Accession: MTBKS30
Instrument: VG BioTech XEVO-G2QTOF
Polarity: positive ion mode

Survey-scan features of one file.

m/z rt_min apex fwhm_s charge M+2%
537.214 5.32 4.5e2 1 - -
576.299 5.32 5.8e2 3 - -
1138.344 5.32 5.6e2 1 - -
491.171 5.32 5.2e2 1 - -
165.090 5.32 4.9e2 3 - -
613.264 5.33 8.8e2 2 - -
621.174 5.33 7.9e2 1 - -
558.223 5.33 4.4e2 1 - -
307.170 5.33 1.0e3 2 - -
202.117 5.33 7.3e2 3 2 -
554.257 5.33 7.0e2 1 - -
277.126 5.33 4.6e2 2 - -
555.227 5.33 4.5e2 1 - -
621.182 5.33 9.6e2 2 - -
637.176 5.33 8.6e2 2 - -
431.224 5.33 8.0e2 2 1 -
650.192 5.33 8.7e2 3 1 -
566.225 5.33 7.4e2 1 - -
513.202 5.33 6.4e2 1 - -
449.291 5.33 6.2e2 1 - -
454.269 5.33 5.5e2 2 - -
147.117 5.33 4.6e2 2 - -
610.710 5.34 5.3e2 0 - -
521.199 5.34 4.4e2 1 - -
428.189 5.34 1.1e3 3 1 -
276.624 5.34 1.1e3 3 - -
268.111 5.34 4.9e2 1 - -
158.961 5.34 4.9e2 3 - -
125.060 5.34 6.7e2 3 - -
484.208 5.34 5.8e2 1 - -
554.237 5.34 5.5e2 1 - -
465.189 5.34 7.2e2 1 - -
109.101 5.34 4.7e2 4 - -
725.367 5.34 4.7e2 1 1 -
287.238 5.34 1.1e3 5 - -
311.238 5.34 4.6e2 2 - -
632.285 5.35 9.9e2 2 1 -
655.199 5.35 7.6e2 1 - -
137.096 5.35 5.0e2 2 - -
247.170 5.35 1.2e3 3 - -
539.215 5.35 7.8e2 1 - -
435.251 5.35 4.4e2 3 - -
647.268 5.35 6.5e2 2 - -
449.291 5.35 7.3e2 1 - -
738.346 5.35 6.9e2 1 - -
276.630 5.35 5.4e2 1 - -
621.181 5.36 6.8e2 2 - -
554.257 5.36 4.4e2 1 - -
521.201 5.36 4.4e2 1 - -
497.218 5.36 7.9e2 1 - -
725.377 5.36 6.0e2 2 1 -
614.208 5.36 4.6e2 2 1 -
646.269 5.36 1.5e3 2 - -
465.226 5.36 7.4e2 2 - -
613.197 5.36 1.3e3 4 - -
595.189 5.36 9.3e2 3 1 -
497.227 5.36 4.6e2 2 - -
580.192 5.36 4.4e2 1 - -
609.158 5.37 1.5e3 1 - -
515.225 5.37 6.5e2 1 - -
441.298 5.37 6.1e2 1 1 -
737.334 5.37 8.6e2 1 - -
497.213 5.37 6.5e2 1 - -
503.209 5.37 1.2e3 2 - -
579.205 5.37 7.0e2 1 - -
493.179 5.37 6.2e2 1 - -
595.181 5.37 1.2e3 2 - -
640.185 5.37 7.6e2 0 - -
629.267 5.37 5.6e2 1 - -
638.198 5.37 1.4e3 2 - -
175.148 5.37 6.2e2 4 - -
628.168 5.37 5.0e2 1 - -
593.176 5.38 1.3e3 2 - -
646.274 5.38 8.3e2 2 - -
495.202 5.38 7.9e2 3 1 -
579.185 5.38 1.0e3 1 - -
227.166 5.38 4.3e2 2 - -
641.194 5.38 6.8e2 3 - -
672.215 5.38 6.3e2 1 - -
586.240 5.38 6.1e2 1 - -
503.224 5.38 5.3e2 2 - -
481.221 5.38 5.9e2 1 - -
628.160 5.38 5.1e2 1 - -
1251.317 5.39 8.1e2 1 - -
541.229 5.39 6.1e2 1 - -
530.202 5.39 6.0e2 1 - -
1165.379 5.39 1.0e3 3 - -
593.157 5.39 8.7e2 1 - -
1263.357 5.39 4.7e2 1 1 -
1135.355 5.39 4.4e2 1 - -
481.227 5.39 5.7e2 1 - -
1166.362 5.39 5.0e2 0 - -
595.173 5.39 6.1e2 1 - -
497.221 5.39 6.0e2 1 - -
638.189 5.39 8.0e2 1 - -
483.212 5.39 4.4e2 1 - -
503.206 5.40 9.5e2 3 - -
305.248 5.40 6.9e2 4 - -
1133.343 5.40 5.7e2 1 - -
668.191 5.40 5.3e2 2 - -
